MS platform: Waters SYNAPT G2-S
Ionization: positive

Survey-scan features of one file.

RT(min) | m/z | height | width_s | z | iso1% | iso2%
3.23 | 800.238 | 1.1e3 | 87 | - | - | -
3.23 | 148.131 | 7.9e2 | 5 | - | - | -
3.35 | 104.106 | 3.3e3 | 5 | 1 | 6 | -
3.40 | 781.139 | 7.7e2 | 40 | 1 | 40 | -
3.47 | 612.175 | 8.2e2 | 6 | - | - | -
3.50 | 195.110 | 1.0e3 | 5 | - | - | -
3.53 | 182.188 | 1.5e3 | 74 | - | - | -
3.53 | 779.141 | 1.1e3 | 38 | - | - | -
3.81 | 780.143 | 8.6e2 | 35 | - | - | -
3.83 | 110.059 | 1.6e3 | 8 | - | - | -
3.90 | 126.090 | 1.1e3 | 4 | - | - | -
3.93 | 176.162 | 7.6e2 | 5 | - | - | -
3.95 | 158.116 | 9.1e4 | 5 | 1 | 7 | 1
3.95 | 180.098 | 4.3e3 | 5 | - | - | -
3.95 | 196.071 | 3.9e3 | 4 | - | - | -
3.95 | 150.076 | 1.1e3 | 5 | - | - | -
3.95 | 282.116 | 1.1e3 | 4 | - | - | -
4.13 | 137.070 | 9.6e3 | 4 | 1 | 7 | -
4.17 | 132.101 | 9.3e2 | 4 | - | - | -
4.22 | 144.101 | 2.6e5 | 5 | 1 | 6 | -
4.22 | 166.082 | 1.5e4 | 5 | 1 | 8 | -
4.22 | 182.056 | 1.5e4 | 5 | 1 | 7 | 8
4.22 | 687.194 | 7.7e2 | 8 | 1 | 42 | -
4.31 | 118.085 | 1.8e4 | 5 | 1 | 2 | -
4.31 | 156.041 | 2.7e3 | 5 | - | - | -
4.37 | 132.101 | 1.6e3 | 4 | - | - | -
4.39 | 140.069 | 4.2e3 | 5 | 1 | 10 | -
4.40 | 140.000 | 7.3e2 | 45 | - | - | -
4.49 | 431.092 | 2.1e3 | 5 | - | - | -
4.51 | 255.062 | 2.1e3 | 4 | - | - | -
4.56 | 550.621 | 1.3e3 | 55 | - | - | -
4.60 | 834.231 | 1.8e3 | 12 | - | - | -
4.65 | 138.054 | 1.3e4 | 5 | - | - | -
4.65 | 122.070 | 3.6e3 | 4 | - | - | -
4.65 | 144.046 | 1.8e3 | 4 | - | - | -
4.65 | 265.110 | 1.0e3 | 5 | - | - | -
4.65 | 782.141 | 7.8e2 | 11 | - | - | -
4.67 | 176.009 | 5.5e3 | 4 | - | - | -
4.67 | 132.020 | 2.9e3 | 4 | - | - | -
4.69 | 136.939 | 3.6e4 | 4 | 1 | 2 | 12
